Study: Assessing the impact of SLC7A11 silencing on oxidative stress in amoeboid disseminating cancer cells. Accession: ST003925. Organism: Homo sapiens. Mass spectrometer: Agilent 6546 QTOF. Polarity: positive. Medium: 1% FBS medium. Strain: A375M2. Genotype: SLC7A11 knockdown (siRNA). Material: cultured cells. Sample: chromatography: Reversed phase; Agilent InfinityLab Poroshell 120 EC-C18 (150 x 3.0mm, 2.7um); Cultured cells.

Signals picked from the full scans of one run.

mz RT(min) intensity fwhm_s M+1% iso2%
987.705 8.64 2.0e4 6 - -
988.908 8.64 2.0e4 5 - -
852.750 8.64 2.0e4 6 169 -
992.704 8.64 1.8e4 4 - -
1023.498 8.64 1.7e4 5 - -
1023.292 8.64 1.7e4 5 - -
1234.880 8.64 1.7e4 5 77 -
1023.303 8.64 1.5e4 5 - -
859.072 8.64 1.5e4 5 115 -
829.914 8.64 1.4e4 5 90 -
711.500 8.64 1.4e4 4 - -
992.298 8.64 1.4e4 4 - -
829.746 8.64 1.3e4 5 147 -
1023.100 8.64 1.3e4 5 44 -
711.642 8.64 1.2e4 4 - -
859.568 8.64 1.2e4 5 - -
992.500 8.64 1.2e4 4 - -
1234.627 8.64 1.2e4 5 151 -
736.781 8.64 1.1e4 4 - -
1027.890 8.64 1.1e4 5 - -
992.902 8.64 1.0e4 4 - -
995.695 8.64 9.4e3 5 46 -
1030.688 8.64 9.0e3 6 - -
995.895 8.64 8.8e3 7 - -
618.447 8.64 8.7e3 4 - -
727.939 8.64 8.7e3 6 - -
827.253 8.64 8.4e3 4 79 -
1023.896 8.64 8.4e3 5 - -
1028.100 8.64 8.3e3 3 - -
1031.090 8.64 8.1e3 6 - -
859.740 8.64 7.7e3 4 - -
856.915 8.64 7.6e3 5 - -
617.696 8.64 7.5e3 5 - -
882.240 8.64 7.4e3 4 - -
824.586 8.64 7.0e3 4 - -
1058.689 8.64 6.5e3 5 - -
849.258 8.64 6.5e3 6 - -
711.928 8.64 6.4e3 4 - -
1031.280 8.64 6.1e3 6 - -
1031.295 8.64 6.1e3 7 - -
1027.497 8.64 6.1e3 5 69 -
1028.293 8.64 6.0e3 7 - -
995.491 8.64 6.0e3 6 72 -
1066.089 8.64 5.9e3 4 - -
1240.376 8.64 5.8e3 4 94 -
1022.909 8.64 5.7e3 8 - -
1058.492 8.64 5.4e3 5 - -
888.902 8.64 5.4e3 4 - -
1023.699 8.65 1.3e4 5 - -
1030.890 8.65 1.1e4 6 46 -
996.100 8.65 8.7e3 6 - -
1031.079 8.65 7.2e3 7 - -
1058.897 8.65 6.0e3 6 - -
993.110 8.65 5.8e3 7 - -
860.071 8.65 5.7e3 5 - -
895.226 8.65 5.4e3 4 - -
261.143 8.67 7.1e3 8 - -
252.864 8.69 1.2e4 27 - -
455.942 8.69 1.1e4 6 - -
242.915 8.70 2.4e4 14 - -
613.897 8.70 1.1e4 10 - -
276.521 8.70 8.7e3 9 - -
607.880 8.70 7.8e3 12 - -
264.897 8.70 7.7e3 9 - -
138.022 8.70 6.7e3 12 - -
136.006 8.70 5.9e3 10 - -
377.994 8.72 2.5e4 11 25 24
122.044 8.72 1.6e4 11 - -
461.959 8.72 1.4e4 9 - -
383.127 8.72 1.3e4 11 - -
613.014 8.72 1.3e4 10 - -
150.039 8.72 1.3e4 11 - -
124.060 8.72 1.2e4 10 - -
152.037 8.72 1.2e4 11 - -
399.988 8.72 1.1e4 9 - -
258.004 8.72 1.0e4 11 - -
246.025 8.72 9.6e3 11 - -
310.019 8.72 8.0e3 10 - -
375.982 8.72 7.9e3 11 - -
394.850 8.72 7.8e3 63 - -
409.941 8.72 7.2e3 11 - -
783.841 8.72 5.8e3 11 - -
358.003 8.74 1.9e4 11 - -
396.895 8.74 1.6e4 12 - -
198.060 8.74 1.3e4 10 - -
515.074 8.74 1.3e4 9 - -
551.044 8.74 1.1e4 10 - -
844.265 8.74 1.0e4 10 101 -
844.765 8.74 9.8e3 10 - -
764.953 8.74 7.3e3 9 - -
154.070 8.74 7.3e3 10 - -
127.023 8.74 6.3e3 10 - -
110.975 8.74 5.4e3 12 - -
390.963 8.74 5.4e3 11 - -
196.035 8.75 2.8e4 10 12 12
529.062 8.75 2.4e4 9 28 -
337.135 8.75 2.3e4 8 21 -
164.001 8.75 2.2e4 9 10 -
591.915 8.75 1.5e4 11 17 -
338.002 8.75 1.4e4 10 25 21
212.075 8.75 1.2e4 9 20 -
597.037 8.75 9.4e3 10 - -
387.962 8.75 9.3e3 10 - -
378.006 8.75 9.3e3 10 24 -
726.994 8.75 9.1e3 11 45 43
1012.915 8.75 8.3e3 10 33 -
761.861 8.75 6.7e3 12 - -
521.305 8.75 6.2e3 6 - -
1013.331 8.75 6.2e3 9 - -
1013.303 8.75 6.1e3 11 - -
767.872 8.75 5.4e3 10 - -
547.952 8.77 2.7e4 10 12 -
152.055 8.77 2.5e4 11 20 20
742.972 8.77 2.2e4 10 12 -
276.019 8.77 2.2e4 10 - -
228.052 8.77 2.1e4 11 15 -
569.932 8.77 2.0e4 12 18 13
120.011 8.77 1.4e4 11 - -
127.065 8.77 1.2e4 12 - -
169.065 8.77 1.2e4 9 - -
1013.125 8.77 8.3e3 5 - -
122.027 8.77 7.7e3 10 - -
1013.099 8.77 7.0e3 9 - -
353.099 8.77 6.6e3 10 - -
200.020 8.77 6.1e3 9 - -
164.088 8.79 1.7e4 14 - -
166.016 8.79 1.5e4 11 - -
585.899 8.79 1.4e4 12 20 -
100.027 8.79 1.2e4 11 - -
177.062 8.79 9.9e3 8 - -
610.803 8.79 9.8e3 26 - -
844.603 8.79 9.5e3 10 77 -
771.097 8.79 8.5e3 6 - -
314.180 8.79 7.6e3 8 - -
312.036 8.79 7.2e3 9 - -
114.033 8.79 6.5e3 12 - -
571.912 8.79 6.3e3 12 - -
1013.716 8.79 6.3e3 10 - -
249.059 8.80 2.7e4 6 16 -
384.137 8.80 1.5e4 7 37 21
576.077 8.80 1.3e4 6 - -
541.211 8.80 1.0e4 7 52 -
557.188 8.80 9.8e3 6 - -
374.915 8.80 9.6e3 16 - -
1013.317 8.80 9.1e3 11 - -
562.090 8.80 8.5e3 6 - -
614.022 8.80 7.5e3 8 - -
1013.513 8.80 7.2e3 9 - -
755.119 8.80 6.5e3 5 32 -
723.799 8.80 6.5e3 14 - -
244.037 8.80 5.7e3 12 - -
117.069 8.82 1.7e4 6 - -
844.431 8.82 1.3e4 11 - -
116.049 8.82 1.2e4 4 - -
160.075 8.82 1.1e4 6 - -
189.082 8.82 1.1e4 8 - -
598.054 8.82 1.0e4 5 - -
1013.115 8.82 8.8e3 9 29 -
141.056 8.82 8.2e3 5 - -
170.067 8.82 8.2e3 8 - -
844.753 8.82 7.5e3 4 - -
227.077 8.82 6.8e3 7 - -
116.061 8.82 6.3e3 6 - -
456.952 8.82 5.9e3 7 - -
385.315 8.82 5.5e3 4 - -
723.944 8.84 6.6e3 11 - -
131.071 8.84 6.6e3 7 - -
103.054 8.84 5.8e3 7 - -
724.086 8.87 7.7e3 10 - -
724.226 8.87 6.2e3 12 - -
360.164 8.87 5.8e3 6 - -
261.142 8.89 9.8e3 6 - -
305.078 8.89 7.1e3 5 - -
218.938 8.90 1.2e4 21 - -
213.122 8.90 1.1e4 5 - -
319.134 8.90 9.8e3 6 - -
473.167 8.90 8.3e3 16 29 -
200.928 8.90 6.7e3 22 - -
132.101 8.90 6.2e3 7 - -
357.071 8.92 7.5e3 13 - -
216.122 8.92 6.9e3 5 - -
158.968 8.94 6.9e3 24 - -
200.936 8.94 5.9e3 22 - -
457.042 8.95 1.7e4 5 - -
287.096 8.95 1.5e4 6 16 -
155.117 8.95 1.3e4 5 - -
169.132 8.95 1.3e4 5 - -
143.081 8.95 1.3e4 6 - -
215.137 8.95 1.2e4 6 - -
109.942 8.95 8.2e3 20 - -
265.114 8.97 2.6e4 5 14 -
281.079 8.97 9.0e3 5 - -
479.023 8.97 8.9e3 5 - -
144.101 8.97 7.4e3 5 - -
124.075 8.97 5.4e3 5 - -
231.119 8.99 1.6e4 6 - -
128.070 8.99 1.4e4 9 - -
566.842 8.99 1.1e4 21 - -
588.821 8.99 1.0e4 70 - -
126.936 8.99 9.4e3 21 - -
100.075 8.99 8.6e3 8 - -
410.816 8.99 7.0e3 20 - -
158.095 9.00 9.5e3 5 - -
302.890 9.00 6.6e3 21 - -
100.039 9.00 6.4e3 8 - -
176.979 9.00 6.4e3 21 - -
136.061 9.02 7.5e3 21 - -
117.930 9.04 1.1e4 20 - -
136.930 9.04 8.8e3 22 - -
236.909 9.04 6.1e3 44 - -
327.199 9.04 6.0e3 6 - -
246.933 9.05 1.2e4 22 - -
140.949 9.05 1.1e4 21 - -
441.786 9.05 9.6e3 7 69 -
450.808 9.05 9.5e3 22 - -
882.562 9.05 6.2e3 7 49 27
304.885 9.05 5.9e3 20 - -
272.148 9.05 5.7e3 6 - -
428.826 9.07 2.8e4 21 - -
298.868 9.07 1.4e4 20 - -
239.966 9.09 9.8e3 20 - -
223.140 9.09 8.7e3 7 - -
282.891 9.09 8.5e3 19 - -
198.939 9.10 2.3e4 21 - -
180.929 9.10 2.0e4 21 20 18
374.903 9.10 1.4e4 28 - -
118.946 9.10 7.5e3 20 - -
102.942 9.10 6.6e3 20 - -
224.885 9.10 6.2e3 17 - -
414.839 9.10 6.1e3 21 - -
218.909 9.10 5.8e3 21 - -
578.362 9.12 2.2e4 5 31 -
258.880 9.12 9.4e3 21 - -
372.869 9.12 7.5e3 50 - -
127.072 9.12 5.5e3 8 - -
214.926 9.14 1.7e4 13 - -
599.386 9.14 1.6e4 7 33 -
227.174 9.14 1.2e4 8 18 -
100.111 9.14 6.4e3 8 - -
124.075 9.17 9.4e3 6 - -
590.363 9.17 6.5e3 4 - -
128.001 9.20 1.6e4 17 - -
363.160 9.20 1.3e4 7 17 -
468.278 9.20 6.4e3 5 - -
124.042 9.20 5.9e3 15 - -
102.090 9.20 5.9e3 7 - -
212.039 9.20 5.4e3 5 - -
193.093 9.22 1.1e4 7 - -
339.084 9.22 8.3e3 14 - -
348.053 9.22 7.6e3 13 - -
418.877 9.24 1.6e4 15 - -
333.071 9.24 7.3e3 13 - -
142.015 9.24 7.1e3 13 - -
560.958 9.24 5.5e3 16 - -
506.072 9.25 2.6e4 13 23 -
265.101 9.25 2.3e4 13 24 17
363.990 9.25 2.1e4 13 15 -
221.122 9.25 2.1e4 10 - -
165.053 9.25 2.1e4 6 - -
396.895 9.25 1.7e4 17 - -
123.044 9.25 1.6e4 7 - -
107.048 9.25 1.2e4 6 - -
488.131 9.25 1.2e4 6 25 -
521.036 9.25 1.1e4 6 42 26
223.117 9.25 1.1e4 7 - -
472.156 9.25 9.6e3 4 39 -
516.130 9.25 8.0e3 5 - -
664.093 9.25 7.9e3 6 - -
134.059 9.25 7.8e3 6 - -
718.979 9.25 6.4e3 5 - -
719.981 9.25 5.8e3 13 - -
686.069 9.25 5.7e3 4 - -
681.169 9.27 1.6e4 6 35 -
496.112 9.27 1.6e4 13 - -
120.080 9.27 1.4e4 6 - -
846.206 9.27 1.1e4 6 42 -
183.015 9.27 7.3e3 14 - -
1011.246 9.27 6.7e3 6 55 -
339.964 9.27 6.4e3 13 - -
539.980 9.27 6.0e3 13 - -
683.037 9.27 5.7e3 11 - -
329.061 9.29 2.7e4 11 20 -
331.085 9.29 1.7e4 12 20 -
533.937 9.29 1.3e4 13 - -
112.978 9.29 9.0e3 15 - -
472.165 9.29 6.5e3 7 - -
616.820 9.29 6.0e3 17 - -
204.002 9.30 2.9e4 10 - -
523.007 9.30 2.8e4 13 - -
714.941 9.30 2.0e4 12 - -
434.843 9.30 1.8e4 52 - -
237.100 9.30 1.2e4 10 - -
369.041 9.30 1.1e4 8 - -
456.825 9.30 1.1e4 45 - -
167.058 9.30 1.0e4 14 - -
621.863 9.30 9.5e3 13 - -
524.995 9.30 7.3e3 12 - -
192.032 9.30 7.3e3 13 - -
474.117 9.30 6.9e3 11 - -
738.036 9.30 6.2e3 12 - -
775.841 9.30 5.9e3 10 - -
341.041 9.30 5.6e3 10 - -
791.809 9.30 5.5e3 14 - -
682.035 9.32 2.3e4 12 - -
848.185 9.32 2.3e4 6 37 11
407.954 9.32 1.7e4 13 - -
100.027 9.32 1.6e4 14 - -
736.920 9.32 1.2e4 14 28 -
124.060 9.32 1.2e4 15 - -
610.805 9.32 1.2e4 27 - -
632.786 9.32 1.1e4 14 - -
668.046 9.32 8.6e3 10 - -
287.083 9.32 8.1e3 13 - -
524.003 9.32 8.1e3 13 - -
534.080 9.32 8.1e3 7 - -
769.826 9.32 7.8e3 15 - -
704.011 9.32 7.5e3 12 39 -
409.180 9.32 7.5e3 7 - -
593.861 9.32 7.3e3 16 - -
934.864 9.32 7.1e3 10 - -
699.118 9.32 6.9e3 6 - -
398.872 9.32 6.6e3 71 - -
594.839 9.32 6.6e3 21 44 -
758.901 9.32 5.9e3 15 - -
698.962 9.32 5.9e3 13 - -
722.932 9.32 5.8e3 11 - -
764.915 9.32 5.4e3 13 - -
343.986 9.34 2.6e4 13 - -
253.062 9.34 2.5e4 11 19 -
363.979 9.34 2.5e4 13 21 -
577.899 9.34 2.4e4 13 13 -
555.917 9.34 2.3e4 13 16 -
127.065 9.34 2.3e4 15 - -
202.923 9.34 2.2e4 20 - -
358.977 9.34 2.2e4 13 28 -
490.096 9.34 2.1e4 13 36 24
182.020 9.34 1.9e4 15 - -
452.148 9.34 1.9e4 12 36 23
599.881 9.34 1.5e4 13 - -
238.093 9.34 1.4e4 13 - -
571.883 9.34 1.3e4 15 - -
440.859 9.34 1.3e4 14 - -
342.998 9.34 1.0e4 13 - -
572.992 9.34 8.3e3 14 - -
654.767 9.34 7.1e3 12 - -
531.006 9.34 6.8e3 11 - -
720.947 9.34 6.5e3 11 - -
381.941 9.34 5.8e3 15 - -
242.915 9.35 2.9e4 16 - -
401.938 9.35 2.3e4 15 11 -
544.993 9.35 2.2e4 13 16 -
365.967 9.35 1.8e4 13 - -
512.089 9.35 1.5e4 13 - -
566.976 9.35 1.4e4 13 19 -
143.996 9.35 1.1e4 15 - -
599.386 9.35 1.0e4 7 35 -
112.006 9.35 1.0e4 15 - -
661.151 9.35 7.7e3 12 - -
677.128 9.35 7.7e3 13 - -
253.540 9.35 6.8e3 11 - -
732.013 9.35 6.8e3 15 - -
150.074 9.35 6.4e3 13 - -
551.000 9.35 6.1e3 13 45 -
524.014 9.35 6.0e3 13 - -
786.901 9.35 6.0e3 13 - -
101.011 9.35 5.4e3 16 - -
344.041 9.37 7.3e3 13 - -
497.114 9.37 6.6e3 13 - -
725.996 9.37 5.7e3 15 - -
275.145 9.39 1.2e4 5 - -
316.210 9.39 1.1e4 6 - -
114.090 9.42 2.4e4 7 - -
615.203 9.44 7.8e3 9 - -
377.142 9.44 7.3e3 6 - -
187.095 9.45 8.7e3 6 - -
407.186 9.47 1.4e4 7 27 -
315.012 9.47 7.5e3 5 - -
521.036 9.49 9.9e3 6 - -
351.091 9.49 9.0e3 6 - -
119.048 9.49 7.5e3 6 - -
372.120 9.50 2.5e4 5 17 -
123.043 9.50 1.7e4 6 - -
134.059 9.50 1.4e4 6 - -
249.155 9.50 1.3e4 23 - -
251.101 9.50 1.1e4 6 - -
120.044 9.50 9.0e3 6 - -
696.534 9.52 2.7e4 5 45 -
359.761 9.52 1.2e4 5 - -
147.043 9.52 6.6e3 5 - -
345.081 9.52 5.9e3 7 - -
370.158 9.54 2.4e4 6 15 -
195.111 9.55 2.7e4 8 13 14
970.034 9.55 1.2e4 15 33 -
392.140 9.55 1.2e4 6 21 -
155.117 9.55 1.1e4 6 - -
287.096 9.55 1.1e4 6 - -
143.080 9.55 1.0e4 6 - -
432.277 9.55 9.4e3 6 - -
457.042 9.55 7.3e3 5 - -
169.132 9.55 7.2e3 6 - -
